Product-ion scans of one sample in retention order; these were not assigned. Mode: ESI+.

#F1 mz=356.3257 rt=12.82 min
187.918 (0.052)
213.203 (0.052)
234.119 (0.176)
249.748 (0.067)
254.996 (0.055)
286.009 (0.090)
302.243 (0.064)
318.240 (1.000)
322.950 (0.054)

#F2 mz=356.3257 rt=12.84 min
152.078 (0.043)
184.144 (0.049)
206.124 (0.040)
227.228 (0.048)
228.231 (0.042)
233.165 (0.141)
234.097 (0.137)
238.228 (0.075)
255.178 (0.100)
263.224 (0.052)
267.104 (0.068)
268.065 (0.070)
268.959 (0.044)
271.009 (0.042)
272.068 (0.062)
279.184 (0.045)
284.238 (0.204)
292.250 (0.046)
298.234 (0.058)
300.170 (0.057)
310.314 (0.094)
311.255 (0.058)
314.116 (0.050)
318.220 (1.000)
320.260 (0.227)
328.330 (0.066)
338.277 (0.824)
339.205 (0.338)

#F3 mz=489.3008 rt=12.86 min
128.953 (0.026)
319.109 (0.039)
320.112 (0.186)
321.115 (0.162)
375.171 (0.093)
376.175 (0.629)
377.178 (1.000)
432.236 (0.035)
433.240 (0.116)

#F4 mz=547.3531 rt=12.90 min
207.949 (0.034)
249.910 (0.100)
268.017 (0.035)
270.105 (0.032)
309.222 (0.035)
317.185 (0.047)
361.380 (0.053)
362.348 (0.380)
391.414 (0.032)
392.336 (0.051)
407.063 (0.033)
459.253 (0.051)
462.274 (0.082)
465.364 (0.030)
471.308 (0.083)
475.384 (0.030)
487.281 (1.000)
488.316 (0.111)
489.308 (0.056)
490.313 (0.038)
502.731 (0.058)
505.482 (0.032)
511.360 (0.069)
512.519 (0.054)
529.332 (0.278)
530.387 (0.305)
538.539 (0.087)
545.759 (0.043)

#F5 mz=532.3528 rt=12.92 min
375.196 (0.024)
431.203 (0.250)
487.304 (1.000)
515.372 (0.149)

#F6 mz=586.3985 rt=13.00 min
175.042 (0.022)
194.971 (0.055)
263.260 (0.026)
289.021 (0.022)
307.200 (0.028)
308.184 (0.022)
318.333 (0.031)
387.351 (0.057)
419.365 (0.022)
431.203 (0.053)
487.208 (0.147)
501.217 (0.036)
514.554 (0.034)
523.567 (0.052)
526.258 (0.124)
527.423 (0.051)
528.383 (0.043)
530.400 (0.032)
542.312 (0.030)
543.131 (0.070)
544.337 (0.034)
551.482 (0.043)
568.327 (0.162)
569.280 (1.000)

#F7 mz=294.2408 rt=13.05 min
95.085 (0.019)
99.080 (0.040)
107.085 (0.018)
109.101 (0.022)
121.101 (0.024)
133.101 (0.032)
135.117 (0.034)
145.101 (0.025)
147.117 (0.029)
149.132 (0.019)
151.112 (0.061)
156.101 (0.017)
159.117 (0.022)
161.132 (0.061)
163.111 (0.031)
165.127 (0.020)
170.117 (0.038)
175.148 (0.030)
179.143 (0.095)
196.169 (0.078)
217.194 (0.018)
231.210 (0.045)
241.195 (0.042)
249.220 (0.021)
259.205 (0.112)
276.231 (0.059)
277.216 (0.340)
294.240 (1.000)

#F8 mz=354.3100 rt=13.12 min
103.038 (1.000)
175.053 (0.528)
192.110 (0.022)
212.033 (0.020)
232.206 (0.037)
256.194 (0.057)
267.060 (0.062)
282.226 (0.039)
294.254 (0.029)
295.192 (0.036)
296.279 (0.044)
298.133 (0.044)
300.293 (0.032)
302.362 (0.020)
316.310 (0.031)
318.265 (0.778)
319.206 (0.028)
335.200 (0.029)
336.276 (0.365)
337.300 (0.319)

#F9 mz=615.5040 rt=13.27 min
318.205 (1.000)
319.251 (0.080)
320.303 (0.219)
334.363 (0.063)
347.353 (0.025)
364.410 (0.041)
389.295 (0.025)
416.428 (0.054)
474.458 (0.039)
475.412 (0.148)
476.352 (0.036)
497.149 (0.026)
522.607 (0.036)
531.306 (0.312)
533.395 (0.050)
541.562 (0.031)
555.326 (0.074)
557.430 (0.028)
568.490 (0.059)
570.028 (0.030)
571.595 (0.042)
572.314 (0.031)
579.472 (0.042)
580.468 (0.040)
597.453 (0.134)
598.544 (0.197)
599.618 (0.106)
615.506 (0.176)

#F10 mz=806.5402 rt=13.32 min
318.292 (0.021)
319.167 (0.023)
320.199 (1.000)
509.263 (0.473)
603.677 (0.020)
605.600 (0.055)
606.683 (0.102)
607.625 (0.403)
621.633 (0.113)
701.613 (0.028)
719.516 (0.068)
746.459 (0.020)
788.533 (0.101)
789.494 (0.031)

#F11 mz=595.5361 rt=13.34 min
129.045 (0.125)
153.086 (0.154)
199.158 (0.150)
290.340 (0.118)
297.040 (0.135)
352.309 (0.213)
394.470 (0.288)
396.352 (1.000)
402.117 (0.115)
415.345 (0.300)
416.320 (0.162)
441.374 (0.122)
449.524 (0.121)
496.229 (0.117)
497.035 (0.174)
507.611 (0.340)
517.513 (0.153)
533.356 (0.120)
535.530 (0.682)
536.312 (0.231)
537.394 (0.145)
549.505 (0.300)
553.300 (0.215)
559.452 (0.243)
560.409 (0.212)
577.389 (0.924)
578.373 (0.944)
586.892 (0.157)

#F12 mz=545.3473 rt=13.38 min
224.194 (0.171)
234.205 (0.137)
250.152 (0.269)
320.062 (0.184)
346.864 (0.362)
385.204 (0.186)
386.113 (0.166)
398.454 (0.169)
412.444 (0.170)
429.350 (0.250)
441.420 (0.378)
451.402 (0.161)
463.418 (0.262)
464.281 (0.185)
472.488 (0.515)
477.311 (0.163)
481.514 (0.167)
482.711 (0.293)
483.351 (0.169)
485.023 (0.514)
486.493 (0.138)
489.169 (0.332)
491.399 (0.143)
501.345 (0.419)
510.391 (0.172)
527.405 (1.000)
528.393 (0.558)
536.710 (0.841)

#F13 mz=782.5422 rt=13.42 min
278.225 (0.036)
279.148 (0.113)
296.168 (1.000)
485.144 (0.043)
487.320 (0.077)
516.172 (0.024)
531.315 (0.031)
564.956 (0.053)
583.219 (0.032)
680.000 (0.021)
684.741 (0.032)
697.251 (0.055)
698.286 (0.029)
723.419 (0.094)
724.248 (0.061)
726.584 (0.044)
734.133 (0.027)
738.908 (0.027)
740.053 (0.027)
764.422 (0.152)
765.395 (0.105)

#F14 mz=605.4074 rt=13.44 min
135.114 (0.028)
137.062 (0.022)
247.272 (0.045)
249.284 (0.022)
265.211 (0.183)
267.247 (0.061)
321.169 (0.044)
509.347 (0.071)
520.339 (0.026)
531.579 (0.031)
545.384 (0.036)
546.410 (0.196)
547.397 (1.000)
587.501 (0.046)
588.432 (0.049)

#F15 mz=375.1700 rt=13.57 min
263.047 (0.449)
319.109 (1.000)
375.172 (0.600)

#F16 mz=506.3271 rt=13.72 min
128.953 (0.094)
164.921 (0.027)
167.969 (0.024)
175.865 (0.023)
189.126 (0.021)
191.143 (0.056)
214.081 (0.021)
375.175 (0.076)
376.175 (0.417)
377.177 (0.686)
432.236 (0.270)
433.240 (1.000)
489.303 (0.591)

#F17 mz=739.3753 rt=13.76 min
178.040 (0.082)
195.022 (0.093)
235.069 (0.055)
253.079 (0.141)
333.343 (0.084)
380.174 (0.068)
424.346 (0.135)
442.255 (0.543)
494.357 (0.071)
516.828 (0.102)
533.516 (0.085)
540.405 (0.091)
545.401 (1.000)
558.093 (0.051)
577.537 (0.065)
597.346 (0.087)
641.612 (0.183)
657.104 (0.067)
678.906 (0.052)
679.661 (0.187)
681.390 (0.200)
695.453 (0.108)
696.289 (0.083)
703.564 (0.099)
704.454 (0.084)
713.497 (0.073)
721.348 (0.538)
722.341 (0.230)

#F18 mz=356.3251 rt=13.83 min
103.046 (0.053)
176.152 (0.082)
177.084 (0.049)
200.102 (0.046)
211.140 (0.050)
223.115 (0.060)
227.186 (0.063)
229.116 (0.064)
233.140 (0.045)
234.144 (0.207)
256.107 (0.223)
258.039 (0.052)
267.126 (0.051)
268.009 (0.077)
283.234 (0.199)
284.299 (0.340)
296.174 (0.064)
300.219 (0.046)
302.363 (0.079)
309.317 (0.051)
312.291 (0.054)
313.187 (0.060)
314.185 (0.045)
318.384 (0.079)
320.338 (0.175)
321.225 (0.065)
338.237 (1.000)
339.372 (0.307)

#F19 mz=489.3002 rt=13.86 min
320.111 (0.061)
321.115 (0.056)
375.172 (0.095)
376.175 (0.622)
377.178 (1.000)
432.237 (0.116)
433.240 (0.464)

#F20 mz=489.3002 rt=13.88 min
376.224 (0.085)
377.229 (0.133)
432.316 (0.382)
433.313 (1.000)
471.303 (0.027)
472.384 (0.035)
480.881 (0.023)

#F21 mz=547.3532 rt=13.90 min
207.071 (0.068)
295.106 (0.038)
309.293 (0.078)
343.274 (0.040)
362.232 (0.193)
383.802 (0.038)
417.245 (0.049)
448.911 (0.058)
449.867 (0.038)
460.278 (0.041)
462.193 (0.078)
463.249 (0.046)
465.167 (0.036)
473.342 (0.040)
475.678 (0.034)
476.359 (0.043)
487.242 (1.000)
488.263 (0.121)
501.258 (0.040)
502.342 (0.037)
503.279 (0.109)
511.446 (0.033)
518.564 (0.049)
526.197 (0.055)
529.308 (0.456)
530.389 (0.457)
538.385 (0.402)
539.040 (0.112)

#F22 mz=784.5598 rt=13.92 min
207.909 (0.304)
296.214 (0.329)
298.330 (0.680)
428.409 (0.133)
463.319 (0.125)
487.345 (0.663)
489.329 (0.157)
533.419 (0.128)
572.313 (0.128)
577.734 (0.161)
578.611 (0.123)
599.657 (0.159)
627.735 (0.127)
630.961 (0.219)
683.568 (0.129)
686.325 (0.308)
697.622 (0.284)
698.831 (0.260)
699.512 (0.207)
723.879 (0.270)
724.564 (0.291)
725.448 (0.234)
740.514 (0.292)
744.952 (0.127)
748.574 (0.223)
763.061 (0.174)
766.448 (1.000)
767.632 (0.823)

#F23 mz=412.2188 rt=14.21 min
257.090 (0.040)
313.152 (0.212)
328.164 (0.021)
355.150 (1.000)
356.158 (0.793)
369.215 (0.040)
412.220 (0.765)

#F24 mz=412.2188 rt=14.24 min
313.140 (0.081)
355.168 (0.342)
356.159 (1.000)
357.203 (0.034)
369.200 (0.149)
394.323 (0.021)

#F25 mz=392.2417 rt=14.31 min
150.074 (0.021)
222.122 (0.032)
223.123 (0.032)
224.112 (0.032)
224.128 (0.027)
233.017 (0.023)
246.275 (0.023)
268.331 (0.021)
278.242 (0.023)
306.180 (0.211)
307.184 (0.627)
308.186 (1.000)
349.786 (0.021)
385.089 (0.023)
392.245 (0.333)

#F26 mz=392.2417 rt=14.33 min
224.164 (0.023)
289.212 (0.063)
290.198 (0.230)
306.218 (0.197)
307.234 (0.746)
308.214 (0.926)
309.191 (0.105)
363.407 (0.030)
364.301 (0.051)
374.299 (1.000)
375.253 (0.029)

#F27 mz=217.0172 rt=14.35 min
93.114 (0.031)
111.011 (0.096)
113.992 (0.034)
115.079 (0.138)
119.079 (0.022)
121.093 (0.023)
129.007 (0.056)
132.914 (0.027)
134.945 (0.091)
147.125 (0.164)
155.068 (0.787)
157.048 (1.000)
157.970 (0.168)
161.111 (0.118)
173.105 (0.688)
175.110 (0.177)
175.931 (0.444)
183.212 (0.037)
188.172 (0.045)
189.093 (0.124)
198.147 (0.104)
199.167 (0.818)
200.036 (0.041)

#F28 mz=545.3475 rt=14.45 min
127.991 (0.102)
207.945 (0.080)
228.873 (0.078)
242.099 (0.130)
250.046 (0.087)
266.042 (0.352)
271.099 (0.141)
335.308 (0.097)
363.270 (0.082)
426.264 (0.094)
428.429 (0.078)
441.251 (0.177)
447.316 (0.090)
459.344 (0.116)
461.108 (0.191)
484.310 (0.304)
485.240 (0.252)
486.210 (0.119)
487.083 (0.345)
489.197 (0.160)
500.672 (0.107)
501.932 (0.221)
509.230 (0.174)
510.178 (0.123)
513.392 (0.101)
527.223 (1.000)
528.208 (0.622)
529.209 (0.145)

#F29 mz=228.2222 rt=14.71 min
115.142 (0.020)
136.063 (0.023)
172.058 (0.022)
191.165 (0.069)
192.190 (0.071)
193.146 (0.393)
210.152 (0.181)
211.145 (1.000)

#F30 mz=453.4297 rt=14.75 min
96.052 (0.175)
104.992 (0.200)
108.913 (0.155)
128.953 (0.782)
158.142 (0.221)
175.211 (0.231)
204.158 (0.239)
213.100 (0.163)
312.261 (1.000)
329.180 (0.166)
347.730 (0.239)
361.815 (0.180)
371.164 (0.473)
395.671 (0.165)
418.943 (0.207)
430.966 (0.199)
433.930 (0.154)

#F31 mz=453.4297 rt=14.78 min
192.220 (0.036)
209.251 (0.039)
210.164 (0.055)
226.139 (0.626)
227.171 (1.000)
228.140 (0.594)
259.089 (0.057)
312.317 (0.230)
321.291 (0.022)
337.285 (0.031)
351.261 (0.030)
365.413 (0.041)
368.259 (0.047)
369.100 (0.047)
371.130 (0.023)
372.227 (0.049)
379.218 (0.025)
381.333 (0.040)
393.276 (0.126)
394.298 (0.040)
395.243 (0.115)
407.409 (0.047)
413.172 (0.026)
417.436 (0.072)
435.372 (0.283)
436.270 (0.150)
437.395 (0.024)
445.996 (0.028)

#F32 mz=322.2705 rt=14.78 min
207.174 (0.007)
305.247 (0.015)
322.270 (1.000)

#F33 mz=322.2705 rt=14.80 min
123.088 (0.032)
175.102 (0.031)
180.036 (0.041)
184.101 (0.052)
191.017 (0.033)
198.129 (0.115)
203.178 (0.038)
207.170 (0.085)
224.191 (0.123)
238.256 (0.038)
246.169 (0.033)
252.240 (0.029)
262.205 (0.090)
263.235 (0.060)
264.123 (0.084)
265.068 (0.034)
269.303 (0.048)
276.200 (0.031)
278.142 (0.029)
280.237 (0.053)
286.298 (0.053)
287.280 (0.062)
290.170 (0.085)
292.343 (0.032)
294.242 (0.061)
304.216 (0.910)
305.219 (1.000)
306.208 (0.036)

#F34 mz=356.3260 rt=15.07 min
213.264 (0.023)
227.216 (0.185)
268.112 (0.048)
271.294 (0.086)
283.246 (0.020)
296.201 (0.053)
300.358 (0.038)
320.318 (1.000)
321.247 (0.039)
339.328 (0.198)

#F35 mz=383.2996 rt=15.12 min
149.060 (0.168)
157.897 (1.000)
158.902 (0.150)
191.106 (0.113)
203.856 (0.087)
239.166 (0.094)
251.196 (0.187)
267.192 (0.122)
283.283 (0.073)
303.893 (0.080)
309.237 (0.182)
313.181 (0.112)
327.073 (0.119)
331.869 (0.085)
346.029 (0.085)
365.315 (0.095)

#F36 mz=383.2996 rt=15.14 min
148.995 (0.099)
163.008 (0.064)
181.173 (0.048)
194.105 (0.054)
195.152 (0.052)
239.040 (0.047)
245.005 (0.055)
247.265 (0.067)
251.191 (0.189)
261.161 (0.214)
263.132 (0.053)
271.192 (0.095)
281.298 (0.066)
283.308 (0.065)
285.256 (0.056)
295.224 (0.202)
301.212 (0.052)
309.300 (0.167)
313.193 (0.074)
323.262 (0.252)
324.162 (0.130)
325.191 (0.197)
327.146 (0.123)
337.289 (0.093)
339.207 (0.108)
365.228 (1.000)
366.173 (0.128)
383.305 (0.557)

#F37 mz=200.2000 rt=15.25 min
102.091 (0.009)
200.201 (1.000)

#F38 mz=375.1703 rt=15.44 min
255.231 (0.099)
256.235 (0.024)
263.046 (0.577)
319.109 (1.000)
375.171 (0.443)

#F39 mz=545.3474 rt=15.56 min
124.928 (0.021)
183.982 (1.000)
185.012 (0.172)
266.120 (0.066)
485.265 (0.029)
487.384 (0.022)
526.325 (0.371)
527.374 (0.712)
528.372 (0.045)

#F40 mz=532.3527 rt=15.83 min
375.346 (0.021)
431.238 (0.263)
487.307 (1.000)
515.365 (0.028)

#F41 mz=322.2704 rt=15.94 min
138.114 (0.038)
150.128 (0.033)
151.160 (0.049)
156.044 (0.033)
163.131 (0.043)
170.099 (0.036)
179.177 (0.025)
198.148 (0.152)
207.104 (0.024)
210.242 (0.033)
220.107 (0.048)
224.191 (0.072)
238.259 (0.046)
245.097 (0.028)
248.315 (0.038)
261.175 (0.032)
262.241 (0.078)
263.234 (0.028)
265.187 (0.091)
266.096 (0.171)
277.313 (0.035)
286.309 (0.055)
287.186 (0.210)
290.357 (0.040)
292.167 (0.041)
303.294 (0.094)
304.272 (1.000)
305.270 (0.990)

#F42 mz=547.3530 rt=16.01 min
208.046 (0.028)
460.336 (0.023)
485.303 (0.048)
486.294 (0.094)
487.368 (0.601)
488.314 (0.042)
491.236 (0.022)
529.461 (0.432)
530.451 (1.000)

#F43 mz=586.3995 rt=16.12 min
387.410 (0.022)
431.309 (0.257)
454.256 (0.034)
470.512 (0.028)
486.320 (0.038)
487.446 (1.000)
488.500 (0.029)
504.860 (0.023)
525.496 (0.067)
526.341 (0.588)
527.355 (0.057)
531.085 (0.028)
542.574 (0.062)
544.206 (0.109)
545.273 (0.129)
550.659 (0.035)
551.778 (0.100)
563.448 (0.028)
567.588 (0.050)
568.463 (0.175)
569.522 (0.259)
574.769 (0.027)
576.927 (0.021)
586.398 (0.505)

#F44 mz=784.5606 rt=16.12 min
95.085 (0.061)
163.111 (0.048)
184.073 (0.138)
207.997 (0.174)
219.173 (0.056)
231.078 (0.070)
243.077 (0.176)
245.226 (0.179)
263.236 (0.393)
280.263 (0.330)
281.247 (0.161)
298.274 (0.183)
299.140 (0.388)
299.257 (0.106)
319.108 (0.053)
337.119 (1.000)
375.171 (0.814)
393.182 (0.188)
431.234 (0.310)
487.296 (0.072)
493.306 (0.047)
549.369 (0.285)
566.395 (0.297)
578.401 (0.052)
599.345 (0.266)
616.376 (0.213)
655.410 (0.322)
672.437 (0.131)

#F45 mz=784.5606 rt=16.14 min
245.197 (0.038)
263.211 (0.045)
280.287 (0.073)
281.234 (0.054)
298.267 (1.000)
299.164 (0.027)
431.258 (0.037)
487.341 (0.219)
728.571 (0.410)
764.963 (0.024)
766.558 (0.570)

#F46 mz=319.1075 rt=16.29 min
263.046 (1.000)
319.109 (0.679)

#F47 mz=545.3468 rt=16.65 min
104.107 (0.315)
105.110 (0.050)
125.000 (0.058)
184.073 (1.000)
185.077 (0.185)

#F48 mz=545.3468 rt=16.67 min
168.002 (0.057)
184.078 (0.206)
185.061 (0.057)
208.068 (0.048)
318.316 (0.039)
441.363 (0.102)
459.327 (0.131)
460.314 (0.024)
461.170 (0.044)
485.284 (0.827)
487.441 (0.067)
503.426 (0.023)
509.615 (0.028)
527.397 (1.000)
528.460 (0.091)
535.927 (0.033)

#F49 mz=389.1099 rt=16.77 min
145.038 (0.046)
149.045 (0.096)
165.076 (0.046)
207.080 (0.090)
231.198 (0.070)
247.249 (0.044)
251.854 (0.049)
255.301 (0.174)
269.238 (0.118)
270.276 (0.116)
277.223 (0.087)
287.073 (0.044)
296.794 (0.128)
304.009 (0.043)
304.958 (0.072)
316.251 (0.050)
317.368 (0.072)
326.337 (0.062)
329.222 (0.091)
331.313 (0.043)
333.121 (0.145)
343.294 (0.145)
347.242 (0.059)
353.285 (0.054)
357.439 (0.068)
371.339 (1.000)
372.326 (0.248)
381.291 (0.063)

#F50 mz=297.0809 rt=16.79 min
95.131 (0.021)
109.045 (0.030)
137.053 (0.066)
151.089 (0.035)
165.093 (0.035)
181.202 (0.031)
191.103 (0.024)
195.175 (0.026)
205.110 (0.028)
209.183 (0.031)
219.089 (0.122)
223.124 (0.024)
225.159 (0.036)
233.149 (0.034)
234.196 (0.036)
237.202 (0.029)
243.184 (0.033)
251.188 (0.057)
261.263 (0.172)
262.228 (0.110)
278.316 (0.035)
279.218 (0.877)
280.233 (0.436)
281.042 (1.000)

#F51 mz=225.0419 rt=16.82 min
69.094 (0.031)
95.057 (0.058)
97.090 (0.043)
109.079 (0.042)
111.072 (0.027)
123.121 (0.079)
124.138 (0.066)
137.023 (0.028)
139.080 (0.031)
141.017 (0.055)
149.069 (0.026)
151.147 (0.074)
154.195 (0.035)
161.112 (0.036)
165.113 (0.116)
166.055 (0.031)
167.032 (0.058)
179.039 (0.102)
181.142 (0.054)
182.223 (0.025)
183.020 (0.098)
183.995 (0.071)
189.132 (0.120)
190.126 (0.037)
197.116 (0.063)
207.076 (1.000)
208.063 (0.196)
209.014 (0.191)

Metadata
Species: Homo sapiens
Mass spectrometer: LTQ Orbitrap Velos
Preparation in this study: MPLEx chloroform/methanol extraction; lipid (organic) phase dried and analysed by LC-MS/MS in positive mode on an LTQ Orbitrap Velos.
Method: lipidomics, positive mode
Material: Calu-3 2B4 cells
Time: 3 hours
Treatment: mock infection
Data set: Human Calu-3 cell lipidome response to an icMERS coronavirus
